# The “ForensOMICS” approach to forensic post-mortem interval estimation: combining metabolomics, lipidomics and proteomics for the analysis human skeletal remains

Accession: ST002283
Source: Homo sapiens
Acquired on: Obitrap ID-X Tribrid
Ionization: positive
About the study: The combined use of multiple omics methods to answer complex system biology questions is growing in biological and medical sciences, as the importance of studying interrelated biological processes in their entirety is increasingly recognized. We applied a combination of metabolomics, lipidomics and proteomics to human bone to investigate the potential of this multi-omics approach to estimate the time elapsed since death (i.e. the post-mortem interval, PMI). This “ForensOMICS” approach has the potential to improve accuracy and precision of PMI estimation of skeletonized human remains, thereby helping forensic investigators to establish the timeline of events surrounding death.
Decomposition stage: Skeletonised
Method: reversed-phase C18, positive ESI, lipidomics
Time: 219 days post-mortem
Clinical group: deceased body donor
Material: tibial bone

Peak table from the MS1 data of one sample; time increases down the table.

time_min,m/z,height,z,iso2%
9.93,965.7156,2.7e5,-,-
9.93,378.3308,2.0e5,-,-
9.93,558.4470,1.6e5,-,-
9.94,696.6494,5.1e5,1,-
9.94,674.6427,3.1e5,-,-
9.94,637.1129,2.3e5,-,-
9.94,910.1242,2.0e5,-,-
9.94,646.4995,1.7e5,-,-
9.95,829.7148,7.8e5,-,-
9.95,593.0863,5.6e5,-,-
9.95,612.7600,3.8e5,-,-
9.95,719.5737,3.5e5,-,-
9.95,465.3770,2.9e5,-,-
9.95,665.7955,2.7e5,-,-
9.95,392.3372,2.6e5,-,-
9.95,498.3999,1.8e5,-,-
9.95,420.3191,1.7e5,-,-
9.96,1036.7697,8.1e5,-,-
9.96,842.7051,6.5e5,1,-
9.96,865.5936,5.6e5,-,-
9.96,553.7242,4.7e5,-,-
9.96,828.7192,3.3e5,-,-
9.96,660.5148,2.8e5,-,-
9.96,643.8351,2.7e5,-,-
9.96,877.6628,2.6e5,-,-
9.96,1126.8284,2.1e5,-,-
9.96,642.4434,2.0e5,-,-
9.97,768.6695,7.0e5,1,-
9.97,539.3835,4.3e5,-,-
9.97,637.6025,3.9e5,-,-
9.97,793.0635,3.7e5,-,-
9.97,1141.8207,3.6e5,-,-
9.97,552.4821,2.3e5,-,-
9.97,612.5032,2.0e5,-,-
9.97,542.4253,1.9e5,-,-
9.97,559.5910,4.9e5,-,-
9.97,652.1513,3.4e5,-,-
9.97,717.5201,3.3e5,-,-
9.97,632.4340,3.2e5,-,-
9.97,484.4109,2.5e5,-,-
9.97,994.7548,1.7e5,-,-
9.98,607.4282,6.8e5,-,-
9.98,728.5875,3.8e5,-,-
9.98,528.4368,2.8e5,-,-
9.98,572.4624,2.8e5,-,-
9.98,746.5246,2.7e5,-,-
9.98,630.4755,1.8e5,-,-
9.98,514.4215,1.7e5,-,-
9.99,796.7002,7.8e5,1,-
9.99,592.7538,6.9e5,-,-
9.99,756.5332,6.2e5,-,-
9.99,519.0421,5.8e5,-,-
9.99,1008.7389,5.2e5,1,-
9.99,964.7117,4.9e5,-,-
9.99,794.6849,4.7e5,1,-
9.99,702.5000,4.3e5,-,-
9.99,887.6087,4.3e5,-,-
9.99,770.7224,4.2e5,-,-
9.99,906.7720,4.1e5,-,-
9.99,550.4187,4.0e5,-,-
9.99,835.6189,3.3e5,-,-
9.99,629.5018,3.3e5,-,-
9.99,837.0894,3.0e5,-,-
9.99,497.3872,2.8e5,-,-
9.99,673.5282,2.8e5,-,-
9.99,492.8649,1.7e5,-,-
9.99,725.6624,1.7e5,-,-
10.00,749.0378,7.7e5,-,-
10.00,904.7567,7.3e5,-,-
10.00,1052.7640,7.3e5,-,-
10.00,754.6907,7.2e5,-,-
10.00,570.4193,7.1e5,-,-
10.00,760.5796,7.0e5,-,-
10.00,820.5974,6.9e5,-,-
10.00,689.5230,6.8e5,-,-
10.00,910.1231,6.7e5,-,-
10.00,636.4444,6.6e5,3,-
10.00,470.3497,6.5e5,-,-
10.00,901.6231,6.4e5,2,-
10.00,1140.8160,6.4e5,-,-
10.00,642.8429,6.4e5,-,-
10.00,822.7165,6.4e5,1,-
10.00,1096.7910,6.3e5,-,-
10.00,612.4263,6.2e5,-,-
10.00,788.6101,6.2e5,-,-
10.00,735.0228,5.8e5,-,-
10.00,993.7467,5.6e5,-,-
10.00,760.5396,5.4e5,-,-
10.00,690.9964,5.3e5,-,-
10.00,627.4350,5.2e5,-,-
10.00,680.8050,5.0e5,-,-
10.00,519.7106,4.8e5,-,-
10.00,935.8070,4.6e5,-,-
10.00,509.6975,4.4e5,3,-
10.00,946.1516,4.3e5,-,-
10.00,932.1350,4.0e5,-,-
10.00,930.7720,4.0e5,-,-
10.00,504.7018,4.0e5,-,-
10.00,488.3586,3.9e5,-,-
10.00,508.4567,3.8e5,-,-
